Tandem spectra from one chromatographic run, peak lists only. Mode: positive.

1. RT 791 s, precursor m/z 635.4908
112.115 345
189.166 273
192.140 238
264.269 416
295.184 303
353.228 999
594.427 238
633.423 493
633.559 315

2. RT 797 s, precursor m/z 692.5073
378.181 7
412.186 14
414.193 8
618.461 10
619.467 8
620.459 6
674.491 10
675.488 9
676.490 5
692.502 999

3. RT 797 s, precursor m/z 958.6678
258.125 56
303.123 64
314.175 52
331.118 60
349.128 344
350.131 57
367.142 79
388.180 53
406.189 133
423.203 65
786.514 57
838.616 53
898.640 111
899.634 57
901.602 90
954.696 74
956.645 210
958.660 999

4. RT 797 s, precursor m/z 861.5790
229.080 117
265.111 166
275.093 88
291.087 92
293.100 379
293.176 84
305.106 168
311.117 318
323.116 88
333.101 137
351.108 247
695.495 84
801.555 206
802.558 125
803.574 92
858.610 156
859.609 168
861.573 999

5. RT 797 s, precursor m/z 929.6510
123.091 66
216.117 67
259.099 63
323.106 71
363.180 70
369.204 72
451.247 90
675.489 72
692.500 78
697.463 67
810.624 74
847.654 105
869.623 291
870.630 145
926.539 95
927.628 85
927.681 142
929.642 999

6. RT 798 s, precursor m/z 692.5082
378.180 7
412.187 20
413.190 5
414.194 7
618.463 15
674.488 15
692.502 999

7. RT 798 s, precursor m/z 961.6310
285.111 66
303.126 149
321.135 124
331.121 73
349.130 461
350.135 90
360.182 66
367.139 173
370.169 82
388.178 144
406.186 130
898.642 147
901.599 122
902.607 105
957.650 85
958.660 752
959.668 459
961.622 999

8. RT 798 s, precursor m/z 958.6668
303.124 109
321.132 68
331.116 61
332.121 55
349.130 282
350.132 66
360.185 72
367.137 139
405.192 55
406.183 64
423.203 53
789.464 72
898.635 106
899.645 52
901.606 72
902.610 93
956.645 214
958.660 999

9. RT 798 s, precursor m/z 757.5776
146.119 32
236.154 40
246.111 34
320.148 49
321.165 32
371.099 38
376.240 42
431.258 79
432.240 83
515.381 94
516.385 53
518.384 48
533.322 54
545.363 53
645.451 110
647.456 39
692.491 77
757.572 999

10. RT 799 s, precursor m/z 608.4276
296.337 91
353.248 133
604.558 53
605.363 61
605.430 126
605.567 84
606.388 137
606.449 66
606.579 145
608.422 999

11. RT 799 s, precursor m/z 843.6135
173.078 71
305.148 96
328.156 73
346.170 119
379.273 89
503.240 120
539.214 77
565.245 121
566.251 77
601.423 94
649.482 123
671.464 94
761.600 105
783.581 169
784.595 96
785.580 78
785.626 77
843.609 999

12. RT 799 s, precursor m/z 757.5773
355.069 36
376.247 41
404.243 35
431.250 119
432.238 93
515.310 35
515.383 168
516.386 68
517.386 30
533.322 32
534.325 31
543.379 44
544.364 38
561.388 47
645.444 228
646.448 74
692.503 29
757.570 999

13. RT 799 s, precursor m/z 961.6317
303.121 140
321.134 83
331.117 133
332.188 61
349.127 356
350.131 74
367.138 177
388.179 57
405.187 58
423.199 73
898.637 117
899.633 54
901.598 143
902.609 71
957.652 80
958.657 767
959.658 594
961.622 999

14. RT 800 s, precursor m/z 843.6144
305.150 139
323.165 84
435.285 59
497.336 123
503.242 83
533.251 57
537.355 64
541.382 63
567.233 59
601.410 68
650.485 59
732.490 90
733.477 103
761.608 79
762.593 73
783.585 176
784.588 145
843.608 999

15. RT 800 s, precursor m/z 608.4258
109.104 79
307.188 75
545.453 88
549.499 60
569.474 74
605.417 53
605.462 72
605.573 53
606.455 59
606.510 82
606.559 103
608.417 999

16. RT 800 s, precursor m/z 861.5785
245.081 134
247.099 187
293.101 352
293.177 208
305.099 189
311.113 155
312.122 145
335.214 130
351.111 189
352.112 131
391.284 131
392.292 134
801.542 160
802.552 134
803.554 131
858.610 277
859.623 201
861.566 999

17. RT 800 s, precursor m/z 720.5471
146.117 176
234.149 125
260.123 115
280.153 140
294.166 109
340.182 99
349.202 113
434.248 85
452.301 223
453.298 85
548.384 103
608.410 162
716.743 90
717.560 105
717.643 97
718.554 101
718.713 140
720.543 999

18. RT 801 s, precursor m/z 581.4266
180.102 87
181.103 57
251.180 37
269.280 53
294.177 53
307.163 52
313.181 69
323.188 49
325.221 61
340.202 48
341.208 166
526.706 53
578.441 163
578.522 82
579.450 84
579.555 36
581.421 999

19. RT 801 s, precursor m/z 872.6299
259.092 117
277.102 79
287.092 64
323.111 340
362.164 78
374.198 63
402.190 57
420.201 57
591.299 52
595.243 81
758.478 81
760.493 111
810.579 56
815.567 67
815.579 73
816.579 117
870.609 335
872.622 999

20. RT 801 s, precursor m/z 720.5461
234.147 80
235.154 84
260.125 94
280.169 91
294.168 84
392.274 106
393.276 145
410.294 99
452.303 278
504.401 87
564.426 190
608.411 131
609.424 85
717.484 154
718.551 105
718.594 130
718.738 104
720.538 999

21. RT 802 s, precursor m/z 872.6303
259.100 138
277.106 81
305.103 154
323.113 332
324.114 116
362.162 64
379.171 59
533.257 49
700.471 59
703.439 53
760.495 82
810.588 63
812.599 116
813.605 52
815.565 147
816.580 73
870.606 332
872.619 999

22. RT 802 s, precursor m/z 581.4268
180.100 120
294.163 107
313.182 43
323.198 77
341.211 98
459.098 57
578.434 179
578.545 70
578.647 124
579.440 182
579.556 53
579.663 55
581.419 999

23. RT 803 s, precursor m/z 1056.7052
370.193 72
380.188 46
398.196 54
416.203 98
417.197 82
426.191 41
426.233 52
427.189 42
444.204 181
445.208 107
500.260 47
886.560 40
945.569 58
996.677 122
997.695 146
998.677 87
1053.746 42
1056.693 999

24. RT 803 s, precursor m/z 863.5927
209.084 130
229.087 105
247.095 160
263.089 131
269.083 129
275.091 218
293.100 181
309.096 158
311.111 451
391.277 120
801.557 130
802.551 107
803.573 122
859.589 112
860.604 185
861.458 131
861.568 717
863.581 999

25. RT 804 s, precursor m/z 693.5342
64.096 23
97.105 23
122.095 26
136.114 32
162.119 24
195.101 22
196.121 24
267.087 41
362.269 23
411.269 71
412.282 31
586.359 28
652.479 29
675.545 27
690.512 29
690.683 25
691.464 132
693.527 999

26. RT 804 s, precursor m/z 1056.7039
122.095 33
315.126 39
377.126 35
398.195 40
409.186 32
416.210 60
426.191 37
444.203 101
445.198 42
472.268 35
486.293 47
884.545 31
944.588 29
946.577 29
996.666 138
997.677 50
1054.745 42
1056.693 999

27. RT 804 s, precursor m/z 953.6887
296.174 397
314.175 346
360.186 337
362.171 286
370.168 329
406.183 726
421.261 278
422.263 312
434.251 410
518.333 290
534.242 282
676.249 307
839.623 278
869.570 295
896.625 278
898.636 376
951.535 363
953.675 999

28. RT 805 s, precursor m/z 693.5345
122.095 18
146.118 32
173.138 29
228.150 24
249.076 16
253.109 16
353.220 30
369.216 24
411.273 133
521.400 16
632.528 17
651.475 25
690.513 39
690.560 44
691.457 95
691.506 61
691.658 15
693.529 999

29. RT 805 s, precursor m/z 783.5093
146.113 26
199.125 26
238.140 27
354.222 39
356.208 27
360.162 25
392.300 26
505.308 29
601.380 32
605.409 34
779.549 34
779.651 26
780.632 63
781.507 44
781.548 63
781.616 33
781.660 39
783.502 999

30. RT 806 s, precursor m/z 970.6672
122.097 104
146.117 132
310.186 99
351.101 85
354.166 95
372.184 102
382.165 113
418.191 142
628.413 90
858.529 90
910.634 206
911.648 133
913.657 104
966.711 86
967.620 79
967.691 210
968.684 165
970.659 999

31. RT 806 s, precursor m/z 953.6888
297.103 204
388.176 172
406.184 279
407.195 181
418.182 136
518.281 168
539.200 165
613.215 138
613.359 138
614.446 147
615.225 147
673.256 179
674.240 165
675.244 140
898.638 276
951.544 156
951.641 206
953.687 999

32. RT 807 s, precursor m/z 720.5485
146.112 54
260.130 60
278.138 199
324.144 171
325.145 54
372.253 55
390.267 83
436.269 162
437.272 66
452.303 86
454.280 63
496.291 376
497.292 95
548.396 68
566.402 50
608.416 440
609.419 170
720.541 999

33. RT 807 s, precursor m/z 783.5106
111.116 16
146.117 21
190.106 17
265.168 18
354.222 21
355.221 23
403.247 36
516.394 18
601.367 31
602.362 18
646.185 17
779.549 31
780.522 36
780.633 24
781.539 16
781.583 21
781.618 22
783.501 999

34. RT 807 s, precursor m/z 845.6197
207.105 67
235.098 41
279.086 159
297.098 83
323.163 48
503.244 51
671.460 41
674.463 45
730.522 49
733.486 54
783.584 111
784.582 72
785.590 95
786.598 81
787.605 46
842.647 97
843.607 430
845.614 999

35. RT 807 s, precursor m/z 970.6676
122.095 95
128.108 48
146.117 107
147.125 47
338.167 43
354.169 55
372.179 55
382.163 62
400.171 97
418.184 214
419.186 58
474.240 42
799.507 45
910.641 106
911.645 95
967.697 47
968.709 71
970.660 999

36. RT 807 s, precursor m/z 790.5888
122.095 95
128.106 66
136.112 67
254.154 67
260.137 71
379.170 72
384.144 72
394.197 66
436.246 68
464.252 87
465.244 94
534.392 63
548.386 93
549.387 69
678.447 68
786.560 122
788.631 75
790.578 999

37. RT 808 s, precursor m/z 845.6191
235.098 50
251.089 50
277.158 41
279.086 230
297.095 178
323.154 52
569.279 50
671.450 41
673.463 76
674.464 63
733.489 67
783.586 82
784.592 42
785.589 137
786.586 69
842.654 97
843.610 244
845.611 999

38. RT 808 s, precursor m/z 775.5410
221.081 86
239.091 50
249.077 141
265.073 113
267.085 179
285.094 44
493.271 51
663.406 175
664.411 96
665.422 42
666.417 55
715.513 44
717.543 56
718.530 46
772.566 54
773.420 59
773.629 53
775.534 999

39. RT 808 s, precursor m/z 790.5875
231.097 87
272.170 50
277.104 64
305.107 55
323.119 68
348.179 62
394.203 65
465.252 54
509.306 53
548.385 223
674.543 51
678.448 148
679.461 82
680.448 68
786.513 87
786.699 56
788.576 107
790.578 999

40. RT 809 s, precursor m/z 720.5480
234.152 64
260.130 54
278.140 223
306.135 53
324.145 230
372.250 52
390.267 95
392.280 70
436.269 208
437.273 60
452.306 69
454.281 118
496.293 405
497.293 113
548.394 101
608.417 563
609.420 152
720.543 999

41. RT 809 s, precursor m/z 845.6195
146.115 34
217.084 44
279.089 117
280.091 46
297.099 85
436.236 49
621.359 33
673.464 58
674.475 34
733.485 46
734.497 57
784.582 56
785.591 87
786.602 62
842.650 82
843.546 35
843.617 90
845.613 999

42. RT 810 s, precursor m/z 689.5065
122.100 95
146.115 137
261.022 121
353.131 55
411.273 81
462.400 58
465.247 169
521.855 78
577.367 234
578.369 89
580.405 109
590.541 63
651.535 65
674.661 73
685.533 82
686.552 102
687.513 695
689.502 999

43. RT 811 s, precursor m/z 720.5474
234.148 115
260.130 110
278.141 207
280.154 81
306.135 63
324.145 229
325.148 65
384.165 105
390.266 86
392.283 65
436.270 164
437.273 66
496.292 328
497.296 134
548.396 115
608.417 292
609.417 184
720.544 999

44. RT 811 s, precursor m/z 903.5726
515.242 202
516.253 91
520.241 116
531.241 102
543.242 107
575.265 484
576.269 198
591.260 155
592.268 124
593.279 122
609.270 112
610.281 100
628.291 98
661.303 420
662.305 200
901.544 313
901.656 108
903.567 999

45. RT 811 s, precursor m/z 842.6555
207.100 186
233.080 252
279.088 817
297.100 513
298.095 191
565.251 291
651.475 206
652.495 164
673.465 451
730.533 208
733.494 405
734.496 291
784.595 164
785.583 394
838.565 164
839.512 171
840.641 530
842.648 999

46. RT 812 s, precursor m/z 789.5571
207.104 25
235.095 69
279.086 76
505.272 47
548.390 33
565.297 45
566.302 28
617.405 42
674.461 48
675.479 26
677.422 131
678.440 81
679.438 24
729.534 58
785.504 58
786.583 162
787.587 135
789.550 999

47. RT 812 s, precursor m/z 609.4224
145.105 68
146.119 59
171.008 62
197.136 73
325.218 66
507.228 68
605.454 66
606.438 65
606.475 70
606.598 68
607.473 112
607.587 88
609.417 999

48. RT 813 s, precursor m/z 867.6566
305.105 318
316.157 294
323.114 359
344.141 387
344.191 314
360.149 314
362.159 449
378.161 559
519.366 530
533.263 489
593.275 453
698.459 314
700.476 559
760.491 404
810.578 498
812.604 689
865.634 869
867.653 999

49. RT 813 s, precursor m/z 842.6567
146.116 211
207.101 238
251.092 325
261.075 299
279.085 653
280.093 196
297.097 537
305.148 267
503.250 238
649.488 201
673.470 309
731.528 222
733.484 465
762.605 219
783.595 227
785.587 449
786.597 288
842.651 999

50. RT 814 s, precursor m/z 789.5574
207.102 41
235.095 42
279.088 166
280.092 24
297.096 34
505.276 28
617.400 42
618.412 26
674.458 54
675.465 27
677.424 134
678.430 46
679.429 27
729.529 71
730.536 53
786.585 168
787.590 107
789.551 999

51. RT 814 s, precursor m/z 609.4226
356.294 72
369.196 39
441.238 57
606.435 76
606.539 42
607.393 41
607.494 48
607.587 157
609.415 999

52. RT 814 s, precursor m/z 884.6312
118.123 57
122.096 81
207.128 60
300.156 57
302.173 76
328.153 115
365.168 52
374.164 96
393.187 50
600.358 59
712.480 70
713.481 89
824.600 84
825.604 89
828.545 52
881.589 59
882.597 64
884.622 999

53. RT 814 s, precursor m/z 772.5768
100.115 67
105.068 85
138.064 94
207.138 78
235.096 109
279.085 74
312.144 82
321.201 88
335.218 253
353.161 84
391.284 539
392.282 231
407.243 96
519.367 119
556.409 109
575.423 80
756.588 68
772.572 999

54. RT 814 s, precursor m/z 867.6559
190.089 223
268.130 227
290.180 243
323.153 207
362.159 951
380.177 249
486.359 223
519.367 274
533.260 424
592.264 875
593.276 645
594.273 207
678.525 243
811.586 341
812.593 287
864.588 300
865.644 606
867.646 999

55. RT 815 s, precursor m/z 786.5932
207.102 267
217.085 118
233.080 125
235.097 213
261.076 157
279.087 999
280.089 99
297.098 303
505.280 172
617.403 372
618.406 144
674.461 168
677.424 353
678.426 197
729.528 645
730.530 193
784.570 122
786.585 741

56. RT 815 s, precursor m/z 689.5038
207.100 47
223.055 43
353.125 78
355.141 54
449.251 49
465.247 87
467.255 141
521.310 63
577.372 212
578.375 150
579.387 182
580.389 172
686.351 41
686.552 51
686.647 47
687.512 72
687.583 60
689.498 999

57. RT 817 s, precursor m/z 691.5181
128.108 15
146.116 21
355.134 14
393.185 16
465.246 41
467.258 70
468.267 18
523.320 18
577.368 79
578.374 63
579.386 202
580.389 71
581.384 15
674.561 19
688.673 32
689.499 226
689.615 21
691.512 999

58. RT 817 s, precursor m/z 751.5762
135.088 49
278.135 47
320.261 51
322.122 48
469.320 66
642.862 40
709.512 47
710.396 69
711.375 37
712.376 62
747.529 47
747.584 43
748.503 52
748.544 97
748.599 118
749.500 86
749.592 128
751.567 999

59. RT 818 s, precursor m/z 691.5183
146.116 52
403.242 25
465.245 83
466.241 17
467.259 74
468.262 31
506.320 20
577.374 139
578.373 50
579.386 168
580.389 87
581.395 27
635.455 27
688.504 21
688.543 22
689.498 300
689.619 25
691.512 999

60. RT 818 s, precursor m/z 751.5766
146.120 65
165.089 24
183.104 22
290.132 22
320.262 35
411.284 21
469.310 75
470.315 52
709.379 116
710.380 58
711.380 22
747.510 26
747.602 26
748.588 48
748.680 32
749.537 30
749.617 22
751.571 999

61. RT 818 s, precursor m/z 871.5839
146.117 155
231.102 150
259.097 449
277.105 139
287.091 501
288.095 131
295.117 151
305.102 665
323.112 999
379.174 175
533.255 254
534.252 223
592.266 397
593.274 991
594.280 272
815.567 214
868.640 178
871.578 803

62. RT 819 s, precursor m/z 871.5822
221.081 140
241.085 216
245.076 101
259.099 164
277.104 104
287.091 317
288.103 119
305.102 481
323.111 752
324.109 113
533.256 380
534.250 148
592.269 516
593.274 999
594.281 345
815.572 177
868.673 125
871.571 732

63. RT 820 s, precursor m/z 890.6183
122.095 246
124.081 71
128.107 137
319.112 122
337.132 114
374.157 142
539.242 134
593.268 128
595.408 74
813.747 79
828.522 79
829.590 119
885.630 139
886.554 227
886.633 559
887.563 999
887.636 548
888.568 664

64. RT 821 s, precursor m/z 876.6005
221.080 316
245.081 186
259.097 248
277.105 246
287.090 587
305.101 620
323.113 999
324.114 299
328.168 164
374.160 348
534.255 165
593.274 223
594.283 412
815.568 223
872.578 425
873.589 273
874.590 159
876.594 830

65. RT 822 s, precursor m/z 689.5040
241.072 37
253.113 30
427.262 36
447.240 32
448.247 35
459.315 43
465.247 195
467.264 54
521.294 42
523.321 32
577.373 342
578.381 159
579.389 155
580.391 72
591.566 36
687.463 43
687.519 43
689.500 999

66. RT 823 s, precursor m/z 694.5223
122.099 54
146.117 153
237.150 55
465.250 101
467.261 131
578.382 95
579.384 149
580.392 136
581.418 56
690.502 266
690.939 60
691.516 999
691.673 82
691.921 82
692.517 405
692.587 66
692.713 73
694.518 642

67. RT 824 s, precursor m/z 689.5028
146.116 22
223.060 36
353.118 43
354.119 22
447.224 30
465.249 156
466.252 60
466.299 24
521.311 24
533.389 31
577.372 466
578.375 178
579.388 96
580.394 33
633.440 26
686.658 23
687.479 34
689.497 999

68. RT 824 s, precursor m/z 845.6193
122.094 69
146.114 64
233.081 172
251.090 69
261.077 83
279.084 328
280.091 68
297.096 239
547.349 77
561.339 84
603.349 62
674.467 89
733.479 71
785.595 151
786.586 74
842.672 62
843.602 74
845.607 999

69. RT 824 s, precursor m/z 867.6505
147.118 55
279.094 52
374.222 38
430.287 52
431.295 41
486.361 49
519.362 183
520.363 52
533.253 284
534.254 77
592.269 480
592.550 32
593.274 999
594.276 215
595.301 45
864.534 34
865.552 33
865.618 42

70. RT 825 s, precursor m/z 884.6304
122.094 75
300.157 39
328.154 74
330.170 47
374.162 168
375.158 43
533.256 191
534.257 92
592.266 100
593.276 220
594.276 75
600.356 46
712.469 44
772.492 83
773.520 44
824.602 107
825.599 77
884.621 999

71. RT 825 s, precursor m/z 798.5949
146.118 90
199.127 62
214.161 61
225.200 71
249.073 60
251.089 73
417.248 74
556.332 48
557.361 64
574.334 109
686.455 281
687.467 109
688.467 75
743.527 50
795.595 167
796.517 57
796.595 155
798.583 999

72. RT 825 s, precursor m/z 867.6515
146.117 54
279.088 49
430.289 71
486.355 57
487.354 53
519.363 101
533.253 301
534.260 50
535.263 44
565.276 48
592.268 366
593.273 999
593.391 44
594.277 373
595.278 74
864.633 60
865.681 82
867.639 299

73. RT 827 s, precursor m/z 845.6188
177.097 88
213.186 54
233.081 161
251.090 81
252.097 56
279.087 432
280.090 154
297.098 165
299.106 57
349.157 49
596.401 55
785.581 130
786.594 54
842.546 58
842.675 64
843.585 74
843.691 61
845.613 999

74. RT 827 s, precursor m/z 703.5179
146.117 81
187.075 35
297.112 30
322.163 55
461.251 45
463.283 29
465.276 42
479.267 97
480.266 46
517.324 38
533.373 39
591.390 277
592.389 87
593.383 31
645.510 43
700.541 33
701.552 86
703.511 999

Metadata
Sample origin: Cyanobacteria
Acquired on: maXis
Preparation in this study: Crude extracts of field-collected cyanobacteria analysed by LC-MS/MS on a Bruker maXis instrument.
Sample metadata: method: maXis LC-MS/MS; material: field-collected marine cyanobacteria crude extract
Title: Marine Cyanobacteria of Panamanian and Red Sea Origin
